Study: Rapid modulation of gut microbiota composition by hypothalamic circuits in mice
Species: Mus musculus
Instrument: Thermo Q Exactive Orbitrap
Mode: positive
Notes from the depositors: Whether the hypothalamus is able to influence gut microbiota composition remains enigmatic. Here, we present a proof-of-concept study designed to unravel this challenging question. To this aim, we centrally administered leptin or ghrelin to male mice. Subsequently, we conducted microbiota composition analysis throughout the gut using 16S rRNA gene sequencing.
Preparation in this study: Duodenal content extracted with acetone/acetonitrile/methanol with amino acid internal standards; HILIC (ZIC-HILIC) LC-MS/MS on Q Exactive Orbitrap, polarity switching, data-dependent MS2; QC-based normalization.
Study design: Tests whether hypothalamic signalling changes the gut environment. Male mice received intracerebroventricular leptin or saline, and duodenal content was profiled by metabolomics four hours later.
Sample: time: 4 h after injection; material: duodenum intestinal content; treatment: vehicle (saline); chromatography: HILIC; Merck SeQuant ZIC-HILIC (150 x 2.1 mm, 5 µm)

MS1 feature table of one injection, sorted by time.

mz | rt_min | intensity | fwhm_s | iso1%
210.112 | 1.32 | 8.8e5 | 10 | -
158.096 | 1.32 | 4.5e5 | 13 | -
180.102 | 1.32 | 3.2e5 | 13 | -
305.185 | 1.32 | 2.9e5 | 10 | -
228.159 | 1.32 | 2.3e5 | 13 | -
196.133 | 1.32 | 2.0e5 | 23 | -
303.172 | 1.32 | 1.9e5 | 36 | -
214.143 | 1.32 | 1.4e5 | 16 | -
389.253 | 1.32 | 8.8e4 | 13 | -
154.050 | 1.37 | 9.7e5 | 13 | -
357.133 | 1.37 | 6.2e5 | 13 | -
245.095 | 1.37 | 5.8e5 | 10 | -
242.138 | 1.37 | 5.4e5 | 13 | -
243.134 | 1.37 | 4.7e5 | 10 | -
64.016 | 1.37 | 3.9e5 | 20 | -
105.042 | 1.37 | 3.9e5 | 20 | -
129.066 | 1.37 | 3.2e5 | 23 | -
79.990 | 1.37 | 2.2e5 | 20 | -
174.112 | 1.37 | 1.9e5 | 16 | -
339.253 | 1.37 | 1.6e5 | 13 | -
268.154 | 1.37 | 1.2e5 | 13 | -
129.102 | 1.37 | 1.1e5 | 26 | -
70.065 | 1.37 | 5.2e4 | 20 | -
197.128 | 1.37 | 4.5e4 | 23 | -
166.081 | 1.37 | 4.4e4 | 20 | -
157.097 | 1.37 | 4.3e4 | 20 | -
140.107 | 1.43 | 1.8e6 | 13 | -
212.149 | 1.43 | 1.5e6 | 16 | -
130.159 | 1.43 | 1.5e6 | 105 | -
216.123 | 1.43 | 1.4e6 | 16 | -
346.179 | 1.43 | 1.0e6 | 13 | -
563.264 | 1.43 | 8.8e5 | 20 | 40
151.096 | 1.43 | 6.3e5 | 16 | -
168.123 | 1.43 | 4.4e5 | 16 | -
182.081 | 1.43 | 2.1e5 | 19 | -
288.155 | 1.43 | 2.0e5 | 26 | -
80.049 | 1.43 | 1.2e5 | 37 | -
81.025 | 1.43 | 4.6e4 | 222 | -
92.037 | 1.43 | 4.2e4 | 39 | -
356.254 | 1.48 | 1.8e6 | 13 | -
245.149 | 1.48 | 1.7e6 | 16 | -
256.175 | 1.48 | 1.6e6 | 16 | -
239.149 | 1.48 | 1.2e6 | 19 | -
424.305 | 1.48 | 1.1e6 | 19 | 25
372.248 | 1.48 | 1.1e6 | 16 | -
160.097 | 1.48 | 1.1e6 | 16 | -
158.081 | 1.48 | 1.0e6 | 13 | -
273.180 | 1.48 | 8.7e5 | 10 | -
231.134 | 1.48 | 8.1e5 | 16 | -
358.179 | 1.48 | 7.8e5 | 13 | -
270.170 | 1.48 | 6.5e5 | 19 | -
176.037 | 1.48 | 6.4e5 | 10 | -
146.081 | 1.48 | 5.9e5 | 10 | -
149.074 | 1.48 | 5.3e5 | 13 | 11
300.201 | 1.48 | 5.0e5 | 13 | -
360.195 | 1.48 | 4.7e5 | 19 | -
204.123 | 1.48 | 4.1e5 | 16 | -
392.217 | 1.48 | 4.0e5 | 19 | -
212.128 | 1.48 | 3.3e5 | 16 | -
186.112 | 1.48 | 3.0e5 | 16 | -
376.222 | 1.48 | 2.8e5 | 13 | -
142.086 | 1.48 | 2.2e5 | 16 | -
123.091 | 1.48 | 2.2e5 | 23 | -
177.054 | 1.48 | 2.2e5 | 20 | -
287.196 | 1.48 | 1.9e5 | 23 | -
214.107 | 1.48 | 1.8e5 | 23 | -
196.097 | 1.48 | 1.7e5 | 20 | -
291.135 | 1.48 | 1.6e5 | 19 | -
172.097 | 1.48 | 1.5e5 | 23 | -
126.091 | 1.48 | 1.4e5 | 43 | -
154.086 | 1.48 | 1.3e5 | 40 | -
203.139 | 1.48 | 1.1e5 | 13 | -
211.108 | 1.48 | 1.0e5 | 19 | -
275.159 | 1.48 | 9.6e4 | 19 | -
247.154 | 1.48 | 8.9e4 | 23 | -
134.081 | 1.48 | 6.5e4 | 48 | -
164.082 | 1.53 | 1.7e6 | 16 | -
119.060 | 1.53 | 1.6e6 | 13 | -
328.222 | 1.53 | 8.4e5 | 16 | -
372.292 | 1.53 | 6.7e5 | 16 | -
115.050 | 1.53 | 6.2e5 | 13 | -
243.170 | 1.53 | 6.0e5 | 10 | -
359.192 | 1.53 | 4.7e5 | 10 | -
344.227 | 1.53 | 4.5e5 | 10 | -
215.139 | 1.53 | 4.4e5 | 13 | -
112.076 | 1.53 | 3.7e5 | 13 | -
439.291 | 1.53 | 3.7e5 | 10 | -
316.186 | 1.53 | 3.4e5 | 19 | -
169.097 | 1.53 | 9.1e4 | 16 | -
106.051 | 1.53 | 6.6e4 | 26 | -
85.061 | 1.53 | 5.5e4 | 19 | -
314.207 | 1.59 | 1.8e6 | 13 | -
240.144 | 1.59 | 1.7e6 | 19 | -
217.118 | 1.59 | 1.1e6 | 16 | -
358.233 | 1.59 | 6.5e5 | 16 | 17
132.065 | 1.59 | 6.2e5 | 10 | -
360.212 | 1.59 | 4.9e5 | 26 | -
325.212 | 1.59 | 3.4e5 | 16 | -
443.286 | 1.59 | 2.7e5 | 13 | -
111.055 | 1.59 | 1.0e5 | 98 | -
128.071 | 1.59 | 9.7e4 | 88 | -
390.204 | 1.59 | 9.6e4 | 19 | -
534.364 | 1.64 | 8.7e5 | 13 | -
302.171 | 1.64 | 5.4e5 | 13 | -
152.107 | 1.64 | 4.3e5 | 16 | -
170.117 | 1.64 | 4.0e5 | 19 | -
246.152 | 1.64 | 3.7e5 | 26 | -
285.075 | 1.64 | 3.7e5 | 16 | -
344.217 | 1.64 | 3.0e5 | 19 | -
83.040 | 1.64 | 2.3e5 | 65 | -
340.186 | 1.64 | 1.4e5 | 36 | -
187.108 | 1.69 | 1.7e6 | 16 | 8
340.084 | 1.69 | 1.6e6 | 13 | -
357.111 | 1.69 | 1.1e6 | 13 | -
164.093 | 1.69 | 9.9e5 | 13 | -
323.058 | 1.69 | 7.5e5 | 13 | -
208.064 | 1.69 | 6.3e5 | 13 | -
427.291 | 1.69 | 5.9e5 | 13 | -
388.254 | 1.69 | 3.7e5 | 19 | -
230.165 | 1.69 | 3.5e5 | 13 | -
202.107 | 1.69 | 3.4e5 | 13 | -
389.185 | 1.69 | 3.4e5 | 13 | -
229.154 | 1.69 | 2.7e5 | 23 | -
445.265 | 1.69 | 1.9e5 | 19 | -
131.081 | 1.69 | 1.9e5 | 10 | -
455.286 | 1.69 | 1.6e5 | 19 | -
204.069 | 1.69 | 1.5e5 | 10 | -
110.060 | 1.69 | 1.4e5 | 26 | -
387.223 | 1.69 | 1.3e5 | 23 | -
318.173 | 1.69 | 1.1e5 | 16 | -
299.138 | 1.69 | 1.1e5 | 23 | -
802.675 | 1.69 | 1.0e5 | 13 | -
400.243 | 1.69 | 1.0e5 | 13 | -
716.566 | 1.75 | 1.8e6 | 13 | 41
144.982 | 1.75 | 1.5e6 | 23 | -
484.363 | 1.75 | 7.1e5 | 16 | 29
146.980 | 1.75 | 6.7e5 | 56 | -
255.065 | 1.75 | 6.5e5 | 13 | -
198.112 | 1.75 | 4.7e5 | 13 | -
473.243 | 1.75 | 2.9e5 | 23 | -
542.354 | 1.75 | 1.5e5 | 16 | -
103.955 | 1.75 | 5.1e4 | 13 | -
486.238 | 1.80 | 1.3e6 | 13 | -
261.144 | 1.80 | 1.1e6 | 16 | -
178.090 | 1.80 | 8.4e5 | 13 | -
290.116 | 1.80 | 4.8e5 | 13 | -
432.280 | 1.80 | 3.4e5 | 13 | -
243.134 | 1.80 | 3.3e5 | 16 | -
534.328 | 1.80 | 3.0e5 | 36 | -
187.144 | 1.80 | 2.3e5 | 10 | -
348.158 | 1.80 | 2.3e5 | 19 | -
328.186 | 1.80 | 1.9e5 | 26 | -
357.212 | 1.80 | 1.1e5 | 13 | -
283.165 | 1.80 | 8.7e4 | 16 | -
372.212 | 1.80 | 7.7e4 | 26 | -
226.165 | 1.80 | 4.0e4 | 72 | -
154.050 | 1.86 | 9.7e5 | 16 | -
464.300 | 1.86 | 8.6e5 | 13 | -
245.149 | 1.86 | 6.7e5 | 19 | -
227.139 | 1.86 | 3.1e5 | 19 | -
102.055 | 1.86 | 1.3e5 | 16 | -
512.343 | 1.86 | 1.2e5 | 19 | -
291.155 | 1.91 | 1.8e6 | 13 | -
330.202 | 1.91 | 1.5e6 | 13 | 16
190.090 | 1.91 | 1.3e6 | 10 | -
176.038 | 1.91 | 1.2e6 | 10 | -
227.175 | 1.91 | 1.2e6 | 23 | -
277.121 | 1.91 | 1.2e6 | 16 | 14
199.108 | 1.91 | 9.9e5 | 13 | -
114.055 | 1.91 | 9.0e5 | 13 | -
290.142 | 1.91 | 7.8e5 | 16 | -
247.129 | 1.91 | 7.2e5 | 16 | -
385.244 | 1.91 | 6.8e5 | 13 | 19
190.107 | 1.91 | 4.8e5 | 23 | -
184.097 | 1.91 | 4.2e5 | 23 | -
172.097 | 1.91 | 4.0e5 | 19 | -
154.062 | 1.91 | 3.8e5 | 13 | -
500.307 | 1.91 | 3.7e5 | 13 | -
190.053 | 1.91 | 3.4e5 | 13 | -
185.092 | 1.91 | 3.2e5 | 13 | -
265.118 | 1.91 | 3.1e5 | 16 | -
130.061 | 1.91 | 3.0e5 | 13 | -
470.297 | 1.91 | 2.8e5 | 13 | -
181.097 | 1.91 | 2.8e5 | 13 | -
358.197 | 1.91 | 2.7e5 | 10 | -
248.058 | 1.91 | 2.5e5 | 13 | -
215.139 | 1.91 | 2.4e5 | 13 | -
273.144 | 1.91 | 2.4e5 | 10 | -
230.102 | 1.91 | 2.2e5 | 13 | -
371.228 | 1.91 | 2.1e5 | 16 | -
127.087 | 1.91 | 2.0e5 | 29 | -
234.185 | 1.91 | 1.9e5 | 13 | -
413.239 | 1.91 | 1.9e5 | 13 | -
141.113 | 1.91 | 1.9e5 | 43 | -
168.065 | 1.91 | 1.9e5 | 16 | -
229.118 | 1.91 | 1.9e5 | 16 | -
419.195 | 1.91 | 1.8e5 | 19 | -
209.092 | 1.91 | 1.7e5 | 13 | -
241.118 | 1.91 | 1.6e5 | 13 | -
188.092 | 1.91 | 1.6e5 | 16 | -
